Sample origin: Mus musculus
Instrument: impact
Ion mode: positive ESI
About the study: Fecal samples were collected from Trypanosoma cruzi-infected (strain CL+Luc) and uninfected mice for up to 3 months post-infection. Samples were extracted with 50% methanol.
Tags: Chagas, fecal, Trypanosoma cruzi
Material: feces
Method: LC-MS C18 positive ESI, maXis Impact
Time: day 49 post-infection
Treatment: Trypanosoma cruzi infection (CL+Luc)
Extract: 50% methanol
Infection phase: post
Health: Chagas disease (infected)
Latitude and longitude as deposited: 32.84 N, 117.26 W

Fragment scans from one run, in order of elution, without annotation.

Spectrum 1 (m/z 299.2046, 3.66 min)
84.086 <6>
96.087 <9>
105.075 <11>
107.053 <8>
117.071 <10>
119.091 <11>
124.081 <100>
125.083 <7>
130.087 <6>
131.092 <10>
140.111 <81>
143.090 <7>
145.105 <7>
146.064 <7>
161.100 <10>
185.077 <8>
204.015 <6>
209.170 <10>
217.173 <12>
241.088 <6>
255.176 <21>
299.200 <44>

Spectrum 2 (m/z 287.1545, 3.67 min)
156.015 <2>
158.063 <3>
215.129 <100>
216.132 <10>

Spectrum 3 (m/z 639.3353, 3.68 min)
116.075 <30>
120.085 <21>
187.148 <13>
200.096 <13>
218.106 <22>
236.116 <90>
263.142 <100>
264.145 <18>
265.156 <22>
279.137 <21>
293.152 <22>
295.167 <34>
313.179 <48>
323.163 <31>
331.189 <40>
341.174 <25>
349.199 <49>
359.182 <18>
377.194 <34>
440.220 <15>
470.232 <18>
524.262 <14>

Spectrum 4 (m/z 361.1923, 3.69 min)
133.035 <2>
137.063 <3>
289.164 <100>
290.167 <10>
291.168 <2>
303.182 <4>

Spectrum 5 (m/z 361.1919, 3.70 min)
84.086 <2>
123.087 <2>
131.090 <2>
133.106 <2>
137.063 <3>
145.105 <3>
149.064 <4>
159.122 <3>
231.122 <3>
289.165 <100>
290.168 <17>
291.168 <2>
303.179 <3>

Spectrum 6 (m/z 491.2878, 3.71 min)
86.102 <6>
98.102 <11>
99.060 <3>
110.077 <4>
116.075 <15>
120.084 <13>
145.065 <100>
146.067 <6>
155.120 <3>
157.104 <3>
162.060 <3>
166.092 <3>
170.065 <3>
171.151 <10>
199.148 <55>
200.154 <6>
227.142 <15>
263.140 <10>
307.126 <4>
345.144 <3>
474.229 <3>
491.285 <6>

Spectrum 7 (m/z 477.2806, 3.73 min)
86.102 <5>
101.076 <3>
116.075 <32>
117.079 <4>
120.085 <40>
121.088 <3>
126.027 <3>
142.127 <5>
143.122 <3>
147.121 <3>
157.106 <3>
175.116 <4>
187.148 <100>
188.151 <11>
193.126 <4>
215.143 <32>
216.144 <3>
263.142 <36>
264.147 <7>
354.231 <8>
362.210 <2>

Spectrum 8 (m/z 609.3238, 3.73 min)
116.075 <44>
120.085 <29>
133.088 <16>
188.095 <21>
206.106 <94>
207.110 <14>
249.126 <23>
263.142 <100>
264.147 <19>
265.158 <77>
266.160 <12>
283.169 <54>
293.153 <58>
301.178 <37>
311.162 <25>
319.189 <58>
329.176 <15>
347.182 <36>
396.198 <13>
440.217 <18>
494.252 <12>
555.282 <12>

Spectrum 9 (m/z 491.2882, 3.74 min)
76.047 <7>
98.101 <10>
116.038 <8>
116.076 <23>
120.086 <35>
136.081 <11>
145.065 <100>
146.064 <10>
149.060 <8>
155.120 <8>
162.058 <13>
166.092 <9>
167.074 <8>
171.151 <17>
180.106 <9>
199.148 <73>
200.151 <14>
227.142 <31>
235.124 <8>
263.117 <8>
263.146 <15>
307.133 <12>

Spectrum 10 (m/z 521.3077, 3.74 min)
86.102 <7>
100.081 <11>
110.076 <6>
116.076 <41>
118.091 <100>
119.092 <6>
120.086 <23>
128.076 <6>
206.122 <6>
211.149 <14>
212.150 <6>
229.156 <7>
231.173 <88>
232.177 <14>
233.170 <7>
239.142 <8>
257.155 <5>
259.168 <51>
260.172 <8>
263.143 <38>
264.145 <12>
406.236 <11>

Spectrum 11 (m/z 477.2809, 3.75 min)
86.102 <4>
101.076 <3>
116.075 <33>
120.085 <40>
121.089 <4>
142.127 <5>
143.124 <2>
187.148 <100>
188.151 <11>
215.142 <28>
216.145 <4>
263.142 <29>
264.146 <5>
354.230 <4>

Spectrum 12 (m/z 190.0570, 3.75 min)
89.044 <7>
116.054 <76>
117.058 <6>
144.049 <100>
145.053 <7>
162.059 <87>
163.063 <4>
190.055 <2>

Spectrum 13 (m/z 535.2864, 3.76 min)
86.066 <4>
86.102 <11>
112.080 <6>
116.075 <50>
117.078 <4>
120.085 <35>
121.089 <4>
130.091 <8>
132.070 <53>
225.163 <24>
226.165 <5>
227.143 <5>
243.173 <7>
245.153 <100>
246.156 <14>
253.158 <15>
263.142 <64>
264.144 <10>
273.147 <37>
274.152 <4>
420.214 <4>
533.260 <9>

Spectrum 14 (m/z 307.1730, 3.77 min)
81.077 <10>
105.074 <7>
107.054 <10>
122.066 <6>
124.081 <34>
131.092 <7>
136.081 <34>
137.082 <6>
138.096 <32>
144.048 <10>
145.105 <10>
147.121 <7>
162.059 <100>
163.063 <8>
164.074 <58>
166.090 <23>
180.107 <7>
185.137 <6>
194.092 <6>
228.051 <19>
229.059 <12>
247.077 <7>

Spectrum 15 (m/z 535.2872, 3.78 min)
86.065 <4>
86.102 <11>
116.075 <45>
120.085 <42>
130.091 <10>
131.135 <4>
132.070 <62>
180.106 <4>
225.164 <30>
226.166 <4>
227.143 <6>
243.173 <10>
245.153 <100>
246.155 <16>
253.158 <19>
263.141 <62>
264.146 <9>
273.148 <29>
274.152 <6>
375.149 <4>
420.214 <4>
533.260 <19>

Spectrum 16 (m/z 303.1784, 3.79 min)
95.091 <4>
96.087 <5>
120.084 <10>
121.094 <7>
124.080 <39>
131.093 <4>
133.069 <3>
133.107 <4>
134.101 <6>
136.116 <4>
138.097 <11>
144.088 <4>
145.108 <6>
157.106 <3>
159.120 <5>
162.058 <6>
162.093 <5>
164.076 <7>
173.137 <3>
180.106 <100>
181.109 <10>
191.111 <4>

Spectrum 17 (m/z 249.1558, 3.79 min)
91.060 <25>
93.075 <11>
105.073 <15>
117.074 <9>
119.090 <14>
128.069 <7>
129.074 <6>
131.091 <47>
133.106 <9>
135.049 <9>
143.090 <13>
147.086 <7>
157.104 <13>
159.084 <44>
160.091 <7>
161.099 <8>
177.095 <100>
178.099 <12>
189.096 <8>
213.130 <11>
231.140 <16>
249.152 <21>

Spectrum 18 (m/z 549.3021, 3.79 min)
86.102 <5>
100.081 <13>
116.075 <33>
120.085 <22>
144.106 <4>
146.086 <100>
147.089 <6>
166.055 <4>
213.165 <4>
239.179 <28>
240.181 <3>
241.158 <6>
257.189 <5>
259.168 <72>
260.172 <13>
263.142 <53>
264.146 <8>
267.173 <10>
287.163 <38>
288.166 <7>
414.239 <3>
434.232 <5>

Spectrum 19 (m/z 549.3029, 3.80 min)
86.101 <5>
100.081 <14>
116.075 <29>
117.077 <2>
120.085 <22>
121.088 <2>
144.106 <4>
146.085 <100>
147.089 <8>
213.162 <3>
233.166 <2>
239.178 <21>
240.183 <4>
241.157 <5>
259.168 <65>
260.171 <10>
263.142 <41>
264.146 <8>
267.174 <11>
287.163 <32>
288.165 <5>
434.229 <6>

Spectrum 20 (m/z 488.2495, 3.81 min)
86.101 <3>
108.049 <8>
116.076 <3>
120.086 <6>
122.064 <12>
124.044 <2>
126.060 <11>
138.059 <22>
139.063 <2>
145.066 <13>
148.044 <3>
166.054 <100>
166.089 <3>
167.058 <9>
170.123 <7>
233.132 <2>
251.142 <2>
259.146 <2>
295.168 <12>
296.170 <3>
341.174 <3>
486.315 <3>

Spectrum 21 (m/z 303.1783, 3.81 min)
84.086 <16>
105.074 <12>
107.054 <14>
107.090 <11>
119.090 <11>
121.069 <14>
124.080 <23>
131.089 <17>
133.069 <35>
135.120 <10>
138.095 <15>
145.105 <20>
147.085 <19>
149.100 <10>
162.060 <11>
163.116 <11>
173.101 <21>
180.105 <100>
181.107 <12>
191.107 <14>
239.111 <11>
286.048 <18>

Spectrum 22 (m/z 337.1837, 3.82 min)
96.086 <2>
124.080 <12>
136.080 <28>
137.084 <3>
164.075 <100>
165.079 <8>
182.085 <21>
183.090 <2>

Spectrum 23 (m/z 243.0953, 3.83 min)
103.059 <4>
118.069 <5>
130.069 <9>
145.080 <20>
157.070 <5>
170.075 <27>
171.078 <3>
172.091 <100>
173.094 <9>
182.075 <2>
190.101 <4>
197.086 <2>
198.070 <83>
199.072 <7>
200.085 <13>
216.080 <63>
217.083 <5>

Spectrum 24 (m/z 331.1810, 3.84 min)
91.061 <2>
105.075 <2>
137.101 <3>
159.122 <3>
171.122 <2>
211.150 <3>
241.198 <4>
251.183 <3>
257.192 <2>
259.155 <100>
260.157 <11>
269.193 <10>
287.204 <6>

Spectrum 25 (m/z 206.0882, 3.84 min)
118.070 <5>
128.054 <30>
129.059 <2>
132.049 <11>
145.069 <3>
146.064 <100>
147.068 <8>

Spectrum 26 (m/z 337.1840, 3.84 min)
95.054 <4>
95.091 <8>
124.081 <13>
133.106 <6>
136.080 <31>
137.084 <4>
143.089 <4>
145.105 <4>
146.062 <4>
147.123 <5>
149.067 <4>
149.097 <5>
157.103 <4>
164.075 <100>
165.078 <8>
166.085 <4>
182.085 <26>
183.089 <5>
243.090 <5>
265.203 <3>
276.200 <8>
320.196 <4>

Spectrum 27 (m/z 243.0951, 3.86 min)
103.059 <5>
116.053 <2>
118.069 <5>
130.070 <12>
145.080 <24>
157.070 <4>
170.075 <25>
171.078 <3>
172.091 <100>
173.095 <9>
190.101 <4>
197.085 <3>
198.070 <83>
199.073 <8>
200.084 <11>
216.080 <63>
217.083 <7>

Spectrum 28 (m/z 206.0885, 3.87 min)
79.062 <5>
103.062 <5>
107.054 <16>
115.059 <6>
118.070 <4>
128.054 <30>
129.048 <5>
132.048 <8>
145.069 <6>
146.064 <100>
147.064 <4>
162.058 <5>
163.010 <5>
201.026 <4>

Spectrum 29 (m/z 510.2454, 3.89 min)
148.010 <10>
157.993 <20>
174.024 <9>
180.106 <12>
184.077 <8>
188.038 <32>
215.128 <42>
231.070 <8>
255.158 <7>
260.060 <49>
273.171 <50>
274.173 <10>
286.075 <17>
313.202 <8>
318.100 <21>
328.121 <10>
331.212 <41>
332.214 <7>
357.228 <100>
358.230 <16>
376.143 <25>
434.185 <22>

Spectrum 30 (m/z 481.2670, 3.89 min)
85.034 <30>
110.074 <11>
120.085 <9>
126.027 <58>
149.137 <21>
156.081 <16>
167.148 <14>
180.107 <28>
181.139 <17>
213.152 <9>
225.163 <25>
231.162 <32>
253.158 <9>
269.178 <26>
276.127 <9>
297.173 <11>
302.145 <22>
320.156 <13>
355.262 <16>
356.246 <100>
357.250 <21>
436.283 <9>

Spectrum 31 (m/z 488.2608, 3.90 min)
84.086 <4>
108.016 <28>
116.074 <4>
122.065 <5>
126.026 <14>
137.065 <4>
145.065 <9>
152.041 <28>
156.081 <7>
166.056 <33>
180.035 <28>
180.104 <6>
206.120 <10>
220.073 <4>
238.077 <100>
239.080 <15>
240.077 <11>
283.170 <5>
303.173 <5>
360.164 <5>
485.305 <8>
486.314 <5>

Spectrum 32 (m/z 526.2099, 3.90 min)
116.075 <13>
120.085 <9>
123.087 <10>
130.069 <11>
130.087 <9>
137.063 <9>
149.064 <9>
162.059 <13>
166.091 <9>
170.086 <17>
180.106 <21>
206.121 <9>
218.106 <100>
219.109 <9>
265.158 <10>
318.217 <9>
331.189 <33>
350.165 <9>
352.078 <13>
468.159 <9>
481.269 <10>
524.186 <17>

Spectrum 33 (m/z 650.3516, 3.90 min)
100.081 <18>
116.076 <17>
120.085 <9>
213.163 <14>
229.120 <13>
241.159 <8>
247.132 <100>
248.136 <12>
250.131 <7>
257.116 <6>
263.142 <35>
274.142 <11>
275.129 <7>
316.194 <8>
342.206 <12>
360.215 <58>
361.218 <13>
363.213 <6>
370.200 <8>
388.209 <34>
389.208 <6>
535.276 <15>

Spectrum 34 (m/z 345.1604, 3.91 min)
84.087 <3>
93.076 <4>
95.090 <5>
105.075 <4>
107.091 <4>
110.076 <3>
131.091 <5>
133.105 <6>
143.089 <4>
147.119 <5>
159.117 <4>
161.102 <4>
166.091 <11>
184.100 <5>
273.134 <100>
274.138 <9>
275.136 <3>
283.100 <10>
287.150 <12>
299.106 <7>
309.092 <6>
327.095 <7>

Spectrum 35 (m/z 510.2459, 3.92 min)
148.007 <10>
156.082 <11>
157.992 <17>
174.024 <10>
180.105 <32>
184.078 <20>
188.040 <20>
204.069 <9>
215.129 <29>
260.059 <44>
261.062 <10>
273.169 <36>
313.200 <15>
318.102 <20>
331.213 <43>
332.221 <10>
357.227 <100>
358.231 <21>
376.143 <29>
434.185 <28>
452.198 <10>
508.258 <10>

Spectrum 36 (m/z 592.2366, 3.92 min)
126.027 <15>
183.120 <4>
197.135 <4>
199.151 <8>
208.067 <7>
209.136 <100>
210.140 <18>
227.145 <16>
275.182 <4>
293.192 <6>
315.213 <12>
333.224 <77>
334.227 <16>
351.235 <53>
352.238 <14>
458.237 <21>
459.244 <6>
462.268 <6>
476.249 <79>
477.252 <21>
478.253 <6>
494.258 <8>

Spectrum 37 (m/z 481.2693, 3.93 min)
109.106 <11>
110.074 <24>
117.073 <10>
126.028 <16>
137.064 <13>
156.081 <39>
180.108 <26>
187.149 <16>
225.166 <10>
231.164 <8>
244.105 <9>
246.114 <9>
276.135 <8>
303.172 <8>
311.114 <7>
312.199 <8>
356.245 <22>
359.168 <9>
418.273 <10>
436.283 <14>
464.279 <14>
479.286 <100>

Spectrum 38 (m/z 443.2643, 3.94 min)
107.054 <15>
130.127 <26>
131.131 <2>
149.064 <4>
206.121 <100>
207.124 <13>
277.195 <8>
278.178 <21>
279.181 <4>
295.205 <38>
296.206 <7>

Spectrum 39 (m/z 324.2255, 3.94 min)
86.102 <29>
91.060 <27>
93.075 <9>
105.075 <45>
107.054 <9>
107.091 <9>
109.068 <13>
119.091 <24>
123.086 <8>
129.074 <12>
131.089 <46>
132.105 <24>
133.106 <100>
134.107 <14>
147.084 <8>
147.121 <50>
149.101 <35>
151.080 <23>
151.116 <24>
157.105 <15>
175.115 <24>
193.127 <26>

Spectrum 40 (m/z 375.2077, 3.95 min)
245.141 <2>
303.181 <100>
304.184 <14>
305.183 <2>

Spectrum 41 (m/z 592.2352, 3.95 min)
126.027 <16>
180.104 <6>
208.067 <8>
209.136 <100>
210.140 <18>
227.145 <14>
263.144 <8>
301.108 <6>
315.215 <8>
333.224 <74>
334.227 <17>
343.166 <14>
351.234 <45>
352.238 <10>
353.245 <9>
458.236 <26>
459.238 <7>
462.266 <6>
476.248 <63>
477.253 <18>
478.263 <7>
494.262 <11>

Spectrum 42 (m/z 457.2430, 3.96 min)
98.065 <3>
107.054 <17>
125.113 <3>
126.096 <28>
127.100 <3>
130.090 <3>
134.065 <2>
143.123 <12>
144.106 <23>
145.109 <3>
149.064 <4>
206.121 <100>
207.125 <13>
291.174 <16>
292.157 <21>
293.159 <3>
309.184 <45>
310.187 <9>

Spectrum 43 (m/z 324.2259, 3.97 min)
81.076 <14>
86.102 <45>
91.060 <27>
93.075 <19>
105.076 <72>
107.089 <11>
109.070 <21>
119.091 <27>
121.107 <12>
129.074 <16>
131.090 <59>
132.105 <21>
133.070 <16>
133.106 <100>
147.085 <15>
147.121 <54>
149.100 <42>
151.079 <22>
151.116 <23>
157.107 <23>
175.117 <40>
193.127 <11>

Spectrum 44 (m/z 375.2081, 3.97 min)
245.139 <2>
303.181 <100>
304.185 <14>
317.192 <3>

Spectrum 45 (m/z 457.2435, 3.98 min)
84.089 <3>
100.080 <3>
107.054 <22>
116.076 <3>
120.087 <3>
125.112 <4>
126.095 <30>
143.121 <8>
144.106 <20>
145.107 <5>
149.065 <6>
180.105 <6>
199.188 <3>
206.121 <100>
207.123 <16>
291.173 <15>
292.156 <19>
293.162 <3>
309.184 <47>
310.188 <12>
455.253 <3>
457.239 <5>

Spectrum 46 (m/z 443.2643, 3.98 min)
72.087 <5>
107.054 <3>
130.127 <5>
137.064 <51>
138.067 <3>
179.074 <11>
206.121 <17>
207.126 <2>
249.162 <2>
250.147 <100>
251.151 <10>
267.174 <79>
268.176 <8>
278.179 <4>
295.204 <8>
301.155 <4>

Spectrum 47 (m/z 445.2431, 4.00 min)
72.087 <7>
137.064 <68>
138.067 <6>
179.074 <12>
206.120 <3>
250.147 <100>
251.150 <17>
267.174 <73>
268.177 <12>

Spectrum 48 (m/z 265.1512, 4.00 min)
97.033 <11>
105.075 <19>
107.053 <15>
107.090 <14>
111.049 <12>
117.075 <12>
119.090 <21>
121.105 <13>
123.085 <25>
125.099 <13>
133.070 <13>
133.105 <11>
145.107 <21>
147.084 <17>
151.080 <14>
159.123 <20>
167.111 <100>
201.130 <14>
203.146 <23>
219.142 <17>
247.137 <12>
249.153 <16>

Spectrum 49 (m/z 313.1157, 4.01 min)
86.101 <18>
93.076 <8>
95.054 <11>
107.054 <100>
119.090 <11>
132.105 <20>
145.069 <17>
147.047 <9>
147.122 <10>
157.104 <8>
172.043 <9>
173.064 <20>
219.082 <9>
221.096 <12>
231.083 <42>
239.110 <9>
249.096 <41>
259.079 <22>
260.085 <10>
267.105 <8>
277.088 <50>
295.097 <19>

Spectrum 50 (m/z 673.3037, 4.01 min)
177.058 <11>
182.086 <13>
259.098 <5>
263.143 <7>
267.173 <10>
281.006 <31>
282.009 <11>
283.005 <6>
315.131 <5>
329.211 <5>
343.169 <56>
344.176 <100>
345.180 <28>
361.171 <5>
397.199 <5>
469.259 <29>
470.266 <10>
548.210 <24>
549.213 <11>
550.222 <8>
552.234 <5>
671.270 <14>

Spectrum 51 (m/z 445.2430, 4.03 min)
72.087 <7>
124.081 <2>
137.064 <62>
138.067 <6>
140.076 <4>
179.074 <12>
206.122 <5>
250.147 <100>
251.150 <18>
253.158 <5>
267.174 <67>
268.177 <11>

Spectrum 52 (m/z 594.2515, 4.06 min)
126.026 <15>
199.152 <4>
208.067 <24>
209.136 <3>
227.146 <14>
229.160 <4>
235.151 <4>
253.162 <10>
317.229 <12>
335.239 <77>
336.243 <20>
352.161 <6>
353.250 <21>
354.253 <6>
378.175 <5>
460.253 <63>
461.256 <18>
462.256 <5>
478.264 <100>
479.267 <30>
480.265 <8>
496.275 <4>

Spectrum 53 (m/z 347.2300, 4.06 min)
121.106 <3>
133.106 <2>
145.105 <2>
147.122 <2>
157.106 <2>
159.120 <3>
228.051 <3>
273.170 <100>
274.173 <17>
329.214 <2>
345.191 <81>

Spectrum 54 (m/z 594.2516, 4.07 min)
126.026 <21>
199.153 <5>
208.067 <27>
209.136 <6>
227.146 <19>
229.161 <5>
235.151 <5>
253.162 <11>
317.229 <11>
335.239 <77>
336.243 <20>
337.254 <15>
352.161 <7>
353.250 <21>
354.252 <6>
460.253 <62>
461.257 <18>
462.268 <35>
463.271 <7>
478.264 <100>
479.267 <29>
480.269 <10>

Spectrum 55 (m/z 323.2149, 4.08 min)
59.058 <9>
95.089 <8>
103.079 <19>
104.084 <5>
105.074 <8>
117.094 <8>
119.089 <7>
130.070 <9>
131.074 <100>
132.079 <13>
133.104 <7>
145.105 <6>
147.048 <6>
147.123 <10>
149.083 <8>
149.102 <11>
157.102 <5>
163.114 <5>
164.074 <9>
166.092 <6>
182.121 <11>
187.151 <5>

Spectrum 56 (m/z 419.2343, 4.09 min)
109.071 <2>
121.108 <2>
135.082 <3>
137.102 <3>
149.066 <4>
149.099 <2>
162.057 <3>
167.073 <8>
181.055 <3>
208.077 <2>
255.179 <2>
347.206 <100>
348.210 <18>
349.217 <3>
361.227 <3>

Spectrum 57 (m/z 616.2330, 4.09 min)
148.008 <29>
319.242 <9>
337.254 <29>
338.260 <10>
393.241 <10>
395.258 <15>
411.253 <7>
462.269 <100>
463.271 <35>
464.267 <8>
480.279 <20>
481.281 <9>
484.250 <23>
485.254 <7>
498.291 <9>
502.261 <31>
518.254 <8>
520.271 <30>
521.276 <9>
534.221 <10>
536.258 <14>
538.278 <8>

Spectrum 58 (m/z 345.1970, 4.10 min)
273.171 <100>
274.174 <12>

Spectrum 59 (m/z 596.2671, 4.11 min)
126.026 <14>
159.121 <4>
199.152 <5>
208.067 <12>
209.136 <5>
213.167 <5>
227.147 <12>
227.183 <4>
229.161 <2>
241.199 <3>
295.245 <2>
319.245 <14>
320.249 <4>
337.255 <45>
338.258 <13>
352.160 <3>
462.269 <100>
463.273 <29>
464.271 <7>
478.264 <3>
480.279 <8>
481.282 <3>

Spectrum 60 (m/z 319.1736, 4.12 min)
106.070 <7>
107.077 <3>
120.087 <2>
124.080 <7>
131.075 <6>
132.085 <6>
134.064 <22>
135.071 <10>
136.079 <6>
138.095 <3>
148.080 <100>
149.085 <12>
150.094 <3>
166.090 <66>
167.094 <5>
176.075 <15>
177.080 <5>
194.085 <66>
195.089 <7>
231.154 <3>
259.147 <7>
273.166 <3>
